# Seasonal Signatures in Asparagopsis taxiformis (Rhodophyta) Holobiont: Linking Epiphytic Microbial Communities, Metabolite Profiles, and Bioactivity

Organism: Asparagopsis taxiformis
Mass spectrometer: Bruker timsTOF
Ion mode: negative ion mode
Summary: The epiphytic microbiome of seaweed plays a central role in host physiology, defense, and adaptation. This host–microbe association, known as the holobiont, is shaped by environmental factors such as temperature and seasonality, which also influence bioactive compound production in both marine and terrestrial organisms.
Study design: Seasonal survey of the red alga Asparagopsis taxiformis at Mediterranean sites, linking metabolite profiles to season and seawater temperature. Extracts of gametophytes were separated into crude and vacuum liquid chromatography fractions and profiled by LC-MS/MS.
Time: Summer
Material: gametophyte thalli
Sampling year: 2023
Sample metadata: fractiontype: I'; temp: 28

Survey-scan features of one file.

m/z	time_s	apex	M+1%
614.4460	558	2.2e3	-
127.0015	558	1.5e3	-
419.1518	558	1.3e3	-
599.5452	560	2.2e3	-
677.2782	560	1.7e3	-
678.2780	560	1.6e3	-
305.0046	560	1.5e3	-
405.0378	560	1.3e3	-
221.1547	560	1.1e3	-
783.5261	561	2.0e3	-
332.2955	561	1.7e3	-
456.2716	561	1.7e3	-
236.1060	561	1.4e3	-
556.3010	565	1.6e3	-
851.5529	568	1.9e3	-
118.9185	568	1.8e3	-
391.0215	570	1.5e3	-
833.4714	575	1.9e3	-
297.2802	575	1.4e3	-
717.4724	576	2.2e3	-
679.4543	578	2.2e3	-
652.2874	578	2.1e3	-
595.3865	578	1.5e3	-
927.3457	580	2.5e3	-
236.1060	580	1.3e3	-
785.5418	582	2.4e3	-
591.4636	582	2.3e3	-
328.2865	582	2.0e3	-
1003.3860	584	2.2e3	-
467.2327	584	1.4e3	-
705.4718	586	2.2e3	-
783.5274	586	1.5e3	-
869.5435	586	1.5e3	-
353.3425	586	1.3e3	-
801.5736	592	2.3e3	-
923.5957	594	2.1e3	-
481.3030	594	1.9e3	-
536.2954	598	2.5e3	-
305.0035	598	2.4e3	-
345.0162	598	2.3e3	-
492.1864	598	1.3e3	-
439.4165	606	2.1e3	-
435.2965	606	1.4e3	-
465.4314	607	1.2e3	-
767.5317	609	2.0e3	-
925.5665	611	2.0e3	-
889.5911	611	2.0e3	-
932.4143	614	1.5e3	-
442.2658	614	1.3e3	-
734.3116	616	1.9e3	-
465.3082	618	2.3e3	-
580.4963	618	1.3e3	-
561.4407	621	2.3e3	-
446.2428	621	1.2e3	-
264.8199	623	1.6e3	-
236.1059	625	1.5e3	-
294.1799	625	1.4e3	-
421.1500	627	1.3e3	-
332.2944	631	2.3e3	-
405.0373	631	1.9e3	-
517.2845	631	1.8e3	-
785.4980	631	1.6e3	-
556.3046	631	1.6e3	-
496.2828	633	2.0e3	-
720.3209	633	1.6e3	-
913.5085	636	2.0e3	-
911.5113	636	2.0e3	-
887.4659	636	1.9e3	-
555.2677	638	2.4e3	-
898.4975	638	2.2e3	-
915.6039	638	2.1e3	-
900.4956	638	2.0e3	-
699.5063	638	1.9e3	-
951.5828	640	1.8e3	-
616.5163	640	1.8e3	-
511.2613	640	1.3e3	-
328.2865	641	2.5e3	-
659.4910	641	2.0e3	-
562.4407	641	1.2e3	-
487.3674	641	1.1e3	-
743.5320	643	2.4e3	-
509.4585	643	2.4e3	-
523.3940	643	2.1e3	-
171.1029	643	1.8e3	-
585.3608	643	1.7e3	-
691.2885	643	1.6e3	-
311.1692	643	1.3e3	-
671.4915	645	2.4e3	-
732.2952	645	2.3e3	-
827.5868	645	1.7e3	-
834.6796	645	1.3e3	-
843.6185	647	2.5e3	-
608.4895	647	2.4e3	-
172.9107	647	2.3e3	-
129.0560	647	1.8e3	-
345.2841	647	1.3e3	-
144.9650	649	2.0e3	-
665.4906	649	2.0e3	-
221.1549	649	1.7e3	-
605.4467	649	1.3e3	-
819.5762	649	1.2e3	-
605.4801	649	1.2e3	-
628.4953	651	2.3e3	61
631.2902	651	2.2e3	-
199.1708	651	1.7e3	-
817.5686	652	1.9e3	-
591.4316	652	1.5e3	-
678.2797	652	1.4e3	-
540.3292	652	1.4e3	-
795.5626	654	2.3e3	-
642.5109	654	2.1e3	-
124.9915	654	1.6e3	-
830.6080	654	1.5e3	-
383.1754	656	2.1e3	-
657.3356	656	1.9e3	-
853.5675	656	1.9e3	-
869.5440	656	1.8e3	-
773.6347	656	1.7e3	-
797.5531	656	1.6e3	-
418.3438	656	1.5e3	-
680.6196	656	1.4e3	-
735.4415	656	1.4e3	-
717.5737	656	1.4e3	-
755.5287	658	2.5e3	58
320.9988	658	2.4e3	-
719.5512	658	2.2e3	55
363.1854	658	2.0e3	-
633.2874	658	1.9e3	-
121.0298	658	1.9e3	-
647.3068	658	1.8e3	-
174.0776	658	1.8e3	-
455.2716	658	1.8e3	-
765.5576	658	1.8e3	-
867.5841	658	1.6e3	-
100.9339	658	1.6e3	-
725.4565	658	1.4e3	-
733.4357	658	1.4e3	-
649.3062	658	1.3e3	-
596.3790	658	1.3e3	-
734.5905	658	1.2e3	-
845.6354	660	2.4e3	-
659.2946	660	2.3e3	-
731.4377	660	2.1e3	-
612.5222	660	1.7e3	-
171.1394	660	1.6e3	-
718.6062	660	1.6e3	-
477.3881	660	1.4e3	-
755.4263	660	1.2e3	-
443.1422	662	2.4e3	-
669.4176	662	1.7e3	-
196.9108	662	1.5e3	-
680.3181	662	1.4e3	-
311.1181	664	2.3e3	-
328.2860	664	2.2e3	-
839.5366	664	2.2e3	-
550.3862	664	1.9e3	-
365.2191	664	1.8e3	-
666.3036	664	1.5e3	-
705.4751	664	1.4e3	-
710.2652	664	1.3e3	-
262.8215	664	1.1e3	-
539.3272	666	2.5e3	-
288.7791	666	2.3e3	-
411.1702	666	2.1e3	-
103.0039	666	1.7e3	-
732.3314	667	2.4e3	-
510.2635	667	2.1e3	-
536.3830	667	2.0e3	-
615.3620	667	1.8e3	-
578.4804	667	1.6e3	-
425.1861	667	1.3e3	-
719.6017	667	1.1e3	-
1002.3524	669	2.4e3	-
746.3470	669	1.8e3	-
718.6131	669	1.4e3	-
846.6389	669	1.4e3	-
521.9039	671	2.5e3	-
1012.3806	671	1.8e3	-
673.5630	671	1.6e3	-
1004.3499	672	1.6e3	-
294.1800	672	1.5e3	-
1001.6423	672	1.4e3	-
987.6257	673	1.9e3	-
391.3591	673	1.8e3	-
935.4508	674	1.8e3	-
861.5745	675	1.9e3	-
900.4787	675	1.6e3	-
302.9881	678	1.3e3	-
320.9989	679	2.4e3	-
817.5682	681	2.0e3	-
831.5848	682	1.3e3	-
326.2711	684	2.2e3	-
391.0216	687	1.6e3	-
476.2765	688	2.2e3	-
496.2824	688	2.1e3	-
100.9680	699	2.3e3	-
174.9540	699	1.9e3	-
287.2232	700	1.7e3	-
156.9436	700	1.5e3	-
290.9041	700	1.5e3	-
